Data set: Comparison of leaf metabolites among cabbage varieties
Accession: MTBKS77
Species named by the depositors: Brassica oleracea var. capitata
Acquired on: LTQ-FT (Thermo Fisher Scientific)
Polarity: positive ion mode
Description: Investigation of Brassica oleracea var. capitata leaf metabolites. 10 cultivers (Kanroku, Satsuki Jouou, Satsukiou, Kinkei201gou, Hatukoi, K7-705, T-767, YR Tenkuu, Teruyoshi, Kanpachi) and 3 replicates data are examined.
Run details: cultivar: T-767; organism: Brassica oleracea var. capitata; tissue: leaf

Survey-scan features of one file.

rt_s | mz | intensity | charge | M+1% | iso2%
536 | 811.904 | 8.6e3 | - | - | -
536 | 171.113 | 8.2e3 | - | - | -
536 | 1101.767 | 5.9e3 | - | - | -
538 | 381.035 | 1.3e4 | - | - | -
540 | 906.928 | 2.0e4 | - | - | -
545 | 329.006 | 1.5e4 | - | - | -
545 | 539.612 | 1.2e4 | - | - | -
547 | 810.899 | 3.5e4 | - | - | -
547 | 269.813 | 9.8e3 | - | - | -
547 | 1101.735 | 8.5e3 | - | - | -
550 | 249.206 | 1.8e4 | - | - | -
552 | 541.281 | 1.0e4 | - | - | -
552 | 172.133 | 6.5e3 | - | - | -
552 | 281.008 | 5.9e3 | - | - | -
554 | 224.185 | 1.4e4 | - | - | -
554 | 381.035 | 1.3e4 | - | - | -
556 | 469.353 | 1.8e4 | - | - | -
556 | 377.068 | 1.1e4 | - | - | -
559 | 198.185 | 7.6e3 | - | - | -
564 | 294.263 | 1.2e4 | - | - | -
566 | 195.087 | 1.6e4 | - | - | -
566 | 382.029 | 1.2e4 | - | - | -
567 | 551.351 | 1.6e4 | - | - | -
569 | 381.035 | 1.4e4 | - | - | -
569 | 1147.756 | 1.0e4 | - | - | -
571 | 195.087 | 1.4e4 | - | - | -
571 | 1124.678 | 9.4e3 | - | - | -
573 | 469.353 | 3.0e4 | 1 | 42 | -
573 | 551.852 | 1.4e4 | - | - | -
575 | 812.419 | 7.6e3 | - | - | -
578 | 249.206 | 1.9e4 | - | - | -
578 | 359.751 | 1.4e4 | - | - | -
578 | 359.742 | 1.0e4 | - | - | -
578 | 641.269 | 9.0e3 | - | - | -
578 | 324.207 | 8.8e3 | - | - | -
582 | 195.088 | 1.3e4 | - | - | -
582 | 294.263 | 1.0e4 | - | - | -
582 | 207.159 | 7.2e3 | - | - | -
584 | 359.745 | 1.0e4 | - | - | -
586 | 269.814 | 1.0e4 | - | - | -
586 | 223.575 | 1.0e4 | - | - | -
586 | 609.231 | 6.0e3 | - | - | -
586 | 469.340 | 5.7e3 | - | - | -
588 | 469.353 | 2.3e4 | - | - | -
588 | 143.117 | 5.8e3 | - | - | -
588 | 610.305 | 4.2e3 | - | - | -
592 | 470.356 | 1.5e4 | - | - | -
592 | 1146.752 | 1.4e4 | - | - | -
592 | 198.185 | 1.2e4 | - | - | -
592 | 381.030 | 4.3e3 | - | - | -
594 | 249.206 | 1.8e4 | - | - | -
598 | 195.087 | 1.8e4 | - | - | -
598 | 143.118 | 9.3e3 | - | - | -
600 | 612.207 | 1.9e4 | - | - | -
600 | 810.955 | 7.4e3 | - | - | -
602 | 381.035 | 1.6e4 | - | - | -
602 | 171.076 | 1.4e4 | - | - | -
602 | 1123.676 | 1.0e4 | - | - | -
603 | 810.937 | 1.2e4 | - | - | -
603 | 382.029 | 1.2e4 | - | - | -
606 | 249.206 | 2.4e4 | - | - | -
606 | 223.575 | 9.2e3 | - | - | -
608 | 437.969 | 2.9e4 | 1 | 44 | -
608 | 195.087 | 1.7e4 | - | - | -
608 | 329.006 | 1.1e4 | - | - | -
610 | 402.086 | 2.8e4 | - | - | -
610 | 171.076 | 2.0e4 | - | - | -
611 | 143.118 | 8.7e3 | - | - | -
613 | 322.077 | 2.5e4 | - | - | -
613 | 402.077 | 1.4e4 | - | - | -
613 | 629.999 | 1.3e4 | - | - | -
615 | 210.059 | 3.2e4 | - | - | -
615 | 631.007 | 2.7e4 | - | - | -
615 | 409.015 | 1.9e4 | - | - | -
615 | 906.427 | 1.8e4 | 2 | 89 | -
615 | 234.061 | 1.7e4 | - | - | -
615 | 195.087 | 1.6e4 | - | - | -
615 | 647.026 | 1.4e4 | - | - | -
615 | 437.960 | 1.4e4 | - | - | -
615 | 1495.740 | 1.3e4 | - | - | -
615 | 162.076 | 9.3e3 | - | - | -
615 | 193.034 | 9.1e3 | - | - | -
616 | 249.206 | 1.8e4 | - | - | -
616 | 409.008 | 1.2e4 | - | - | -
616 | 171.077 | 9.8e3 | - | - | -
616 | 324.206 | 8.9e3 | - | - | -
616 | 308.000 | 8.0e3 | - | - | -
619 | 236.184 | 2.4e4 | - | - | -
619 | 235.183 | 1.6e4 | - | - | -
619 | 329.006 | 1.5e4 | - | - | -
619 | 143.118 | 7.4e3 | - | - | -
619 | 437.979 | 6.9e3 | - | - | -
619 | 409.024 | 6.3e3 | - | - | -
619 | 250.209 | 5.7e3 | - | - | -
621 | 379.038 | 3.4e4 | - | - | -
621 | 207.159 | 5.4e3 | - | - | -
624 | 329.006 | 1.7e4 | - | - | -
624 | 641.270 | 1.2e4 | - | - | -
626 | 198.185 | 8.1e3 | - | - | -
633 | 540.946 | 2.3e4 | - | - | -
633 | 810.452 | 4.2e3 | - | - | -
635 | 266.233 | 2.7e4 | - | - | -
635 | 207.159 | 6.1e3 | - | - | -
637 | 359.752 | 9.4e3 | - | - | -
637 | 143.118 | 9.0e3 | - | - | -
639 | 811.438 | 7.0e3 | - | - | -
641 | 266.232 | 3.3e4 | - | - | -
641 | 171.076 | 9.8e3 | - | - | -
641 | 810.952 | 4.7e3 | - | - | -
643 | 332.134 | 2.5e4 | - | - | -
643 | 539.623 | 1.1e4 | - | - | -
646 | 1104.703 | 9.1e3 | - | - | -
648 | 249.206 | 1.9e4 | - | - | -
648 | 1147.756 | 1.7e4 | - | - | -
648 | 391.284 | 1.2e4 | - | - | -
648 | 382.029 | 1.1e4 | - | - | -
648 | 269.810 | 9.5e3 | - | - | -
648 | 1124.678 | 8.7e3 | - | - | -
648 | 610.305 | 8.1e3 | - | - | -
650 | 259.091 | 2.0e4 | - | - | -
650 | 259.088 | 9.9e3 | - | - | -
650 | 198.184 | 7.8e3 | - | - | -
653 | 223.576 | 8.4e3 | - | - | -
653 | 377.046 | 5.4e3 | - | - | -
655 | 359.743 | 1.1e4 | - | - | -
655 | 215.849 | 9.1e3 | - | - | -
655 | 294.264 | 8.8e3 | - | - | -
655 | 612.290 | 5.1e3 | - | - | -
657 | 274.006 | 6.3e3 | - | - | -
659 | 269.813 | 1.0e4 | - | - | -
659 | 810.452 | 5.7e3 | - | - | -
661 | 236.184 | 2.3e4 | - | - | -
661 | 382.028 | 1.1e4 | - | - | -
663 | 381.035 | 1.8e4 | - | - | -
663 | 195.087 | 1.4e4 | - | - | -
663 | 539.615 | 1.0e4 | - | - | -
666 | 470.356 | 1.9e4 | - | - | -
668 | 307.081 | 1.3e4 | - | - | -
668 | 818.912 | 1.0e4 | - | - | -
670 | 307.077 | 7.9e3 | - | - | -
670 | 469.347 | 6.0e3 | - | - | -
672 | 613.159 | 2.0e4 | - | - | -
672 | 309.997 | 1.2e4 | - | - | -
672 | 143.118 | 1.1e4 | - | - | -
672 | 215.850 | 7.6e3 | - | - | -
672 | 540.928 | 5.3e3 | - | - | -
676 | 334.149 | 1.1e4 | - | - | -
676 | 551.852 | 1.0e4 | - | - | -
676 | 469.340 | 6.0e3 | - | - | -
679 | 811.437 | 4.5e3 | - | - | -
681 | 1146.751 | 1.7e4 | - | - | -
683 | 540.612 | 3.6e4 | - | - | -
683 | 224.185 | 1.4e4 | - | - | -
685 | 551.351 | 1.4e4 | - | - | -
685 | 224.012 | 7.9e3 | - | - | -
685 | 308.269 | 7.8e3 | - | - | -
685 | 1102.625 | 5.8e3 | - | - | -
687 | 539.619 | 9.9e3 | - | - | -
689 | 359.752 | 1.2e4 | - | - | -
694 | 391.284 | 1.3e4 | - | - | -
694 | 195.087 | 8.1e3 | - | - | -
696 | 223.107 | 1.2e4 | - | - | -
696 | 198.185 | 9.5e3 | - | - | -
698 | 540.946 | 2.9e4 | - | - | -
698 | 539.609 | 9.6e3 | - | - | -
698 | 379.029 | 7.5e3 | - | - | -
700 | 379.038 | 3.6e4 | 1 | 25 | -
700 | 224.012 | 1.1e4 | - | - | -
700 | 811.878 | 6.0e3 | - | - | -
702 | 268.061 | 1.4e4 | - | - | -
705 | 308.269 | 1.0e4 | - | - | -
707 | 381.035 | 1.6e4 | - | - | -
707 | 641.270 | 1.1e4 | - | - | -
707 | 223.579 | 9.0e3 | - | - | -
707 | 812.418 | 6.7e3 | - | - | -
709 | 236.184 | 3.1e4 | - | - | -
709 | 625.275 | 1.4e4 | - | - | -
711 | 182.081 | 3.3e4 | - | - | -
711 | 610.296 | 1.1e4 | - | - | -
713 | 224.185 | 8.9e3 | - | - | -
713 | 379.029 | 6.3e3 | - | - | -
715 | 469.353 | 3.6e4 | - | - | -
715 | 223.108 | 3.1e4 | - | - | -
716 | 379.038 | 3.2e4 | - | - | -
716 | 818.411 | 1.4e4 | - | - | -
719 | 380.299 | 2.2e4 | - | - | -
721 | 610.273 | 2.1e4 | - | - | -
723 | 303.228 | 2.2e4 | - | - | -
723 | 380.022 | 1.5e4 | - | - | -
723 | 377.032 | 1.3e4 | - | - | -
724 | 132.101 | 2.3e4 | - | - | -
724 | 810.937 | 1.1e4 | - | - | -
724 | 609.239 | 1.1e4 | - | - | -
726 | 1495.735 | 3.2e4 | - | - | -
728 | 263.138 | 3.4e4 | - | - | -
728 | 610.296 | 1.5e4 | - | - | -
729 | 1101.617 | 1.8e4 | - | - | -
732 | 182.079 | 3.4e4 | - | - | -
732 | 266.232 | 2.3e4 | - | - | -
732 | 223.105 | 2.1e4 | - | - | -
734 | 381.035 | 1.8e4 | - | - | -
734 | 811.377 | 1.6e4 | - | - | -
735 | 195.087 | 1.2e4 | - | - | -
737 | 540.946 | 2.7e4 | - | - | -
741 | 612.208 | 2.7e4 | - | - | -
741 | 610.210 | 1.7e4 | - | - | -
741 | 382.029 | 1.4e4 | - | - | -
746 | 132.101 | 3.2e4 | - | - | -
746 | 1102.620 | 1.7e4 | - | - | -
747 | 625.274 | 1.4e4 | - | - | -
751 | 1232.789 | 3.5e4 | 1 | 94 | -
751 | 253.128 | 3.2e4 | - | - | -
760 | 266.232 | 3.1e4 | - | - | -
760 | 753.065 | 9.7e3 | - | - | -
762 | 469.353 | 3.5e4 | - | - | -
764 | 195.087 | 1.7e4 | - | - | -
764 | 249.204 | 9.4e3 | - | - | -
766 | 1139.650 | 1.1e4 | - | - | -
766 | 810.952 | 6.6e3 | - | - | -
768 | 298.186 | 3.2e4 | - | - | -
768 | 253.124 | 2.6e4 | - | - | -
768 | 1124.680 | 2.0e4 | - | - | -
768 | 641.270 | 1.0e4 | - | - | -
768 | 324.207 | 1.0e4 | - | - | -
768 | 298.184 | 9.3e3 | - | - | -
768 | 391.284 | 9.2e3 | - | - | -
768 | 298.181 | 6.3e3 | - | - | -
769 | 470.356 | 1.9e4 | - | - | -
769 | 143.117 | 1.0e4 | - | - | -
769 | 223.580 | 8.4e3 | - | - | -
771 | 268.061 | 9.2e3 | - | - | -
774 | 224.185 | 1.1e4 | - | - | -
774 | 810.452 | 6.0e3 | - | - | -
776 | 249.206 | 1.5e4 | - | - | -
776 | 539.627 | 1.2e4 | - | - | -
776 | 274.006 | 1.0e4 | - | - | -
780 | 798.287 | 2.4e4 | - | - | -
780 | 781.261 | 2.2e4 | - | - | -
780 | 224.012 | 1.3e4 | - | - | -
780 | 143.118 | 7.8e3 | - | - | -
782 | 235.176 | 2.7e4 | - | - | -
782 | 268.061 | 1.4e4 | - | - | -
784 | 236.184 | 2.2e4 | - | - | -
784 | 143.118 | 1.2e4 | - | - | -
784 | 539.614 | 1.0e4 | - | - | -
784 | 198.185 | 1.0e4 | - | - | -
787 | 308.269 | 1.1e4 | - | - | -
787 | 818.914 | 9.8e3 | - | - | -
787 | 610.305 | 8.2e3 | - | - | -
789 | 224.185 | 1.6e4 | - | - | -
789 | 611.276 | 6.5e3 | - | - | -
791 | 551.351 | 1.8e4 | - | - | -
791 | 382.029 | 1.1e4 | - | - | -
793 | 249.206 | 1.4e4 | - | - | -
795 | 268.061 | 1.2e4 | - | - | -
795 | 1125.681 | 6.5e3 | - | - | -
795 | 834.407 | 5.1e3 | - | - | -
797 | 377.033 | 9.4e3 | - | - | -
797 | 611.263 | 4.0e3 | - | - | -
801 | 359.752 | 1.0e4 | - | - | -
801 | 1104.704 | 8.9e3 | - | - | -
803 | 195.087 | 1.5e4 | - | - | -
803 | 269.814 | 8.7e3 | - | - | -
803 | 172.133 | 7.4e3 | - | - | -
803 | 267.236 | 7.1e3 | - | - | -
805 | 236.184 | 3.5e4 | - | - | -
805 | 249.206 | 2.0e4 | - | - | -
805 | 541.280 | 1.7e4 | - | - | -
807 | 324.207 | 9.7e3 | - | - | -
807 | 294.253 | 7.0e3 | - | - | -
809 | 274.006 | 1.3e4 | - | - | -
811 | 470.356 | 2.0e4 | - | - | -
811 | 143.118 | 1.2e4 | - | - | -
811 | 811.901 | 7.6e3 | - | - | -
811 | 540.593 | 6.5e3 | - | - | -
814 | 326.142 | 1.7e4 | - | - | -
814 | 224.185 | 1.2e4 | - | - | -
814 | 489.160 | 8.4e3 | - | - | -
814 | 1102.621 | 7.4e3 | - | - | -
814 | 1148.758 | 6.0e3 | - | - | -
816 | 381.035 | 1.9e4 | - | - | -
816 | 609.234 | 6.6e3 | - | - | -
818 | 610.295 | 1.1e4 | - | - | -
820 | 360.132 | 2.6e4 | - | - | -
820 | 224.012 | 1.0e4 | - | - | -
821 | 143.118 | 1.1e4 | - | - | -
821 | 294.264 | 1.0e4 | - | - | -
823 | 268.061 | 1.2e4 | - | - | -
823 | 198.185 | 1.1e4 | - | - | -
823 | 308.000 | 6.3e3 | - | - | -
825 | 320.134 | 1.6e4 | - | - | -
825 | 195.087 | 1.6e4 | - | - | -
825 | 1139.649 | 9.3e3 | - | - | -
828 | 391.284 | 1.0e4 | - | - | -
828 | 810.954 | 6.5e3 | - | - | -
828 | 249.201 | 4.6e3 | - | - | -
830 | 224.185 | 1.6e4 | - | - | -
830 | 215.849 | 8.1e3 | - | - | -
832 | 811.902 | 9.5e3 | - | - | -
834 | 508.148 | 3.4e4 | - | - | -
834 | 1146.752 | 3.0e4 | - | - | -
834 | 382.029 | 1.4e4 | - | - | -
836 | 198.185 | 8.4e3 | - | - | -
841 | 539.624 | 1.5e4 | - | - | -
841 | 269.814 | 1.1e4 | - | - | -
841 | 610.304 | 1.0e4 | - | - | -
841 | 1139.647 | 7.3e3 | - | - | -
841 | 611.276 | 6.1e3 | - | - | -
841 | 811.438 | 5.8e3 | - | - | -
843 | 267.097 | 1.8e4 | - | - | -
843 | 222.037 | 6.7e3 | - | - | -
845 | 269.810 | 9.7e3 | - | - | -
845 | 469.348 | 8.8e3 | - | - | -
847 | 811.401 | 2.2e4 | - | - | -
847 | 274.006 | 1.2e4 | - | - | -
847 | 328.087 | 1.1e4 | - | - | -
847 | 143.118 | 1.1e4 | - | - | -
847 | 641.270 | 1.0e4 | - | - | -
849 | 810.452 | 7.3e3 | - | - | -
851 | 328.088 | 2.4e4 | - | - | -
851 | 310.077 | 1.6e4 | - | - | -
851 | 1118.800 | 6.0e3 | - | - | -
851 | 379.043 | 5.8e3 | - | - | -
854 | 249.206 | 1.7e4 | - | - | -
854 | 143.118 | 1.2e4 | - | - | -
854 | 337.159 | 1.0e4 | - | - | -
854 | 309.997 | 8.5e3 | - | - | -
856 | 320.133 | 1.9e4 | - | - | -
856 | 365.191 | 1.3e4 | - | - | -
856 | 198.185 | 9.2e3 | - | - | -
858 | 378.039 | 2.6e4 | - | - | -
858 | 359.750 | 1.1e4 | - | - | -
858 | 224.012 | 1.0e4 | - | - | -
858 | 1119.645 | 9.5e3 | - | - | -
860 | 474.106 | 3.0e4 | - | - | -
860 | 428.190 | 1.8e4 | - | - | -
860 | 551.852 | 1.2e4 | - | - | -
860 | 469.339 | 7.0e3 | - | - | -
862 | 470.356 | 1.9e4 | - | - | -
862 | 308.000 | 9.0e3 | - | - | -
864 | 337.160 | 3.1e4 | - | - | -
864 | 382.029 | 1.5e4 | - | - | -
864 | 199.029 | 7.6e3 | - | - | -
864 | 610.305 | 5.9e3 | - | - | -
867 | 381.035 | 1.9e4 | - | - | -
869 | 412.192 | 2.4e4 | - | - | -
869 | 412.185 | 2.2e4 | - | - | -
869 | 324.207 | 1.2e4 | - | - | -
869 | 274.006 | 8.8e3 | - | - | -
873 | 1139.649 | 9.2e3 | - | - | -
874 | 163.090 | 2.2e4 | - | - | -
878 | 414.284 | 2.6e4 | - | - | -
878 | 576.131 | 2.4e4 | - | - | -
878 | 1495.732 | 2.4e4 | - | - | -
878 | 811.376 | 2.1e4 | - | - | -
878 | 223.578 | 1.9e4 | - | - | -
880 | 795.220 | 3.3e4 | - | - | -
880 | 810.937 | 1.2e4 | - | - | -
884 | 223.587 | 1.3e4 | - | - | -
885 | 249.206 | 2.1e4 | - | - | -
885 | 641.270 | 1.0e4 | - | - | -
887 | 381.035 | 2.0e4 | - | - | -
889 | 224.185 | 1.8e4 | - | - | -
892 | 195.088 | 1.5e4 | - | - | -
892 | 294.264 | 1.3e4 | - | - | -
892 | 482.075 | 1.3e4 | - | - | -
892 | 482.083 | 1.2e4 | - | - | -
895 | 381.024 | 5.4e3 | - | - | -
899 | 818.913 | 1.3e4 | - | - | -
899 | 810.452 | 7.7e3 | - | - | -
900 | 198.185 | 1.1e4 | - | - | -
902 | 346.094 | 2.1e4 | - | - | -
902 | 610.273 | 1.5e4 | - | - | -
902 | 266.235 | 6.5e3 | - | - | -
904 | 541.280 | 1.5e4 | - | - | -
904 | 143.118 | 1.2e4 | - | - | -
906 | 220.117 | 1.3e4 | - | - | -
908 | 249.206 | 1.7e4 | - | - | -
908 | 308.000 | 9.1e3 | - | - | -
910 | 551.852 | 1.6e4 | - | - | -
910 | 224.011 | 1.0e4 | - | - | -
910 | 834.407 | 9.2e3 | - | - | -
910 | 469.347 | 8.3e3 | - | - | -
912 | 354.082 | 1.8e4 | - | - | -
912 | 746.235 | 1.2e4 | - | - | -
912 | 308.269 | 9.2e3 | - | - | -
912 | 1140.652 | 7.4e3 | - | - | -
914 | 195.087 | 1.1e4 | - | - | -
914 | 1121.730 | 9.9e3 | - | - | -
914 | 380.041 | 7.8e3 | - | - | -
916 | 318.154 | 2.0e4 | - | - | -
916 | 198.185 | 1.1e4 | - | - | -
916 | 207.159 | 6.7e3 | - | - | -
919 | 506.186 | 1.8e4 | - | - | -
922 | 142.097 | 6.6e3 | - | - | -
922 | 378.017 | 4.4e3 | - | - | -
924 | 381.035 | 2.4e4 | - | - | -
924 | 810.436 | 1.5e4 | - | - | -
924 | 625.275 | 1.4e4 | - | - | -
924 | 266.227 | 8.0e3 | - | - | -
